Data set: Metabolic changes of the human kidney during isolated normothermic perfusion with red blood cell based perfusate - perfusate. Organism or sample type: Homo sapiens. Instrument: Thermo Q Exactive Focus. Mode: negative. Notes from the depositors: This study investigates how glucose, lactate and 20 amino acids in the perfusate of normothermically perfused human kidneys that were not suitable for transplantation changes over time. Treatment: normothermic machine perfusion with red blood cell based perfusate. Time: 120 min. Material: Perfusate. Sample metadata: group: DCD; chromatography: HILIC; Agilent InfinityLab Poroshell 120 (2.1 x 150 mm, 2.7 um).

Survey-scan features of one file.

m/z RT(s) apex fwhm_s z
333.040 238 1.3e5 24 -
215.032 238 1.3e5 51 -
217.030 238 4.0e4 54 -
236.804 238 3.0e4 25 -
113.048 238 5.8e4 28 -
157.036 238 4.6e4 25 -
258.837 238 3.6e4 35 -
232.801 238 5.4e4 6 -
406.135 239 1.3e5 31 -
229.119 239 7.1e4 44 -
172.073 239 4.0e4 27 -
126.031 239 3.1e4 23 -
228.803 239 5.4e4 26 -
174.023 239 4.5e4 29 -
175.047 240 2.6e5 28 -
236.799 240 7.2e4 27 -
408.132 240 4.2e4 31 -
203.128 241 3.2e4 40 -
255.822 242 5.9e4 15 -
263.817 242 5.2e4 13 -
119.976 242 3.3e4 47 -
258.821 242 6.3e4 16 -
232.801 243 3.5e4 6 -
260.819 243 4.0e4 16 -
248.080 243 3.6e4 5 -
121.944 244 1.7e5 65 -
382.010 244 1.1e5 46 1
259.820 244 6.6e4 15 -
181.072 244 4.6e4 43 -
134.936 244 3.6e4 12 -
261.822 244 7.6e4 15 -
257.820 245 6.3e4 14 -
192.033 245 4.5e4 34 -
134.854 245 3.3e4 3 -
134.852 245 4.1e4 19 -
432.151 246 2.8e5 25 -
124.984 246 5.7e4 40 -
179.902 246 3.7e4 67 -
125.024 246 2.8e5 31 -
168.030 246 3.7e4 36 -
209.949 246 2.9e4 28 -
129.019 248 4.3e4 51 -
155.865 248 5.8e4 30 -
153.868 249 8.3e4 31 -
157.976 249 7.1e4 48 -
151.040 249 3.9e4 109 -
201.035 250 1.0e5 36 -
214.022 250 8.5e4 33 -
433.154 250 6.3e4 24 -
174.887 251 4.6e4 73 -
179.054 252 3.1e4 26 -
214.027 253 3.2e4 28 -
189.139 254 1.1e5 323 -
134.936 254 3.3e4 10 -
282.085 254 3.0e4 31 -
357.937 256 3.5e4 71 -
193.854 257 7.6e4 45 -
134.937 257 2.9e4 7 -
105.019 257 3.9e4 8 -
189.861 259 2.0e5 112 -
191.858 260 1.6e5 101 -
177.905 262 5.7e4 55 -
407.032 270 5.2e4 157 -
239.092 271 3.4e4 27 -
123.056 274 2.2e5 335 -
85.999 278 1.1e5 289 -
147.004 280 4.6e4 232 -
148.024 280 3.0e4 27 -
223.082 280 2.2e5 44 -
147.031 281 3.0e4 31 -
163.061 282 4.4e4 37 -
204.924 282 3.4e4 84 -
152.939 282 3.1e4 48 -
127.001 282 1.6e5 39 -
226.057 283 6.7e4 45 -
267.073 283 8.5e4 49 -
105.019 284 4.3e4 36 -
81.046 286 6.5e4 233 -
243.062 288 6.9e4 54 -
127.001 292 1.7e5 9 -
96.986 292 8.5e4 318 -
221.104 293 1.9e5 282 -
221.067 295 5.3e4 2 -
129.019 295 3.0e4 61 -
176.983 296 4.2e4 45 -
101.024 297 1.1e5 61 -
89.047 300 3.0e4 4 -
127.001 301 1.4e5 7 -
99.006 301 4.7e4 63 -
115.040 302 1.2e5 63 -
105.019 302 3.6e4 3 -
192.856 303 7.6e4 201 -
190.859 304 1.2e5 203 -
137.072 304 5.1e4 241 -
89.046 304 4.0e4 6 -
89.047 306 3.5e4 2 -
105.019 307 4.2e4 5 -
147.066 309 1.2e5 61 -
105.019 310 3.4e4 2 -
323.058 310 3.0e4 32 -
89.046 311 9.1e4 4 -
89.001 311 7.7e4 3 -
89.047 312 8.1e4 2 -
216.880 312 2.6e5 79 -
189.040 314 6.5e4 48 -
89.046 315 7.7e4 2 -
145.077 315 1.2e5 322 -
192.077 315 4.9e4 246 -
115.021 315 1.0e5 8 -
148.970 316 3.8e4 84 -
210.088 317 1.5e5 251 -
92.034 317 3.8e4 3 -
131.061 317 4.5e4 228 -
89.001 318 7.7e4 4 -
164.091 318 5.3e4 226 -
89.042 318 2.9e4 5 -
89.047 318 1.4e5 3 -
218.876 318 1.4e5 76 -
285.270 318 3.2e4 37 -
92.034 319 3.8e4 4 -
89.002 319 1.6e5 4 -
175.124 319 7.7e4 254 -
89.007 319 3.5e4 4 -
89.046 320 1.7e5 5 -
201.906 321 5.6e4 175 -
118.926 321 3.3e4 2 -
92.034 323 3.9e4 2 -
170.082 323 1.2e5 49 -
89.006 323 3.6e4 9 -
89.046 324 2.0e5 4 -
220.873 325 5.1e4 64 -
258.996 325 4.9e4 42 -
118.004 326 4.9e4 378 -
92.034 326 4.0e4 3 -
89.047 327 2.0e5 3 -
163.008 327 4.1e4 246 -
89.004 328 3.5e4 3 -
202.041 328 8.0e4 44 -
118.927 328 4.8e4 15 -
150.075 329 4.4e4 216 -
169.834 330 1.5e5 142 -
92.034 330 3.9e4 2 -
276.135 330 3.6e4 22 -
91.031 331 2.9e4 43 -
133.031 331 8.4e4 79 -
125.001 331 1.0e5 56 -
89.002 332 2.3e5 5 -
188.949 332 2.1e5 50 -
158.956 332 8.8e4 257 -
287.989 332 6.6e4 38 -
162.913 332 4.1e4 62 -
141.067 332 3.0e4 18 -
145.050 332 4.3e4 97 -
126.998 332 3.8e4 41 -
288.985 333 2.3e5 46 -
135.027 333 1.1e5 51 -
183.934 333 7.6e4 135 -
191.107 333 4.0e4 138 -
289.985 333 3.2e4 27 -
161.108 333 1.2e5 262 1
315.253 333 4.6e4 77 -
161.072 333 4.6e4 272 -
156.012 333 3.7e4 246 -
89.006 333 3.1e4 6 -
89.046 334 2.1e5 2 -
174.040 334 5.2e4 53 -
216.853 334 1.1e5 154 -
89.047 335 1.9e5 1 -
162.957 335 3.1e4 38 -
89.002 335 2.0e5 4 -
235.120 335 6.0e4 213 -
89.042 335 3.6e4 11 -
92.034 335 3.5e4 2 -
156.056 335 3.3e4 18 -
115.920 336 1.1e5 61 -
239.103 336 4.7e4 49 -
134.030 336 3.4e4 31 -
189.949 336 3.2e4 11 -
189.046 337 1.6e5 43 1
167.837 337 1.3e5 55 -
221.012 337 1.3e5 39 -
171.831 337 8.0e4 63 -
151.061 337 7.8e4 66 -
212.008 337 3.3e4 20 -
392.959 337 3.0e4 14 -
251.114 337 5.7e4 44 -
186.973 337 3.4e4 5 -
215.074 337 3.0e4 41 -
92.034 338 3.8e4 2 -
194.093 338 5.4e4 260 -
378.106 338 3.3e4 23 -
199.998 338 3.1e4 36 -
119.947 338 1.9e5 5 -
270.975 338 4.7e4 37 -
134.080 338 4.4e4 95 -
132.923 338 3.0e4 16 -
115.021 339 2.0e5 39 -
213.004 339 1.1e5 54 -
160.954 339 8.9e4 269 -
319.152 339 4.5e4 212 -
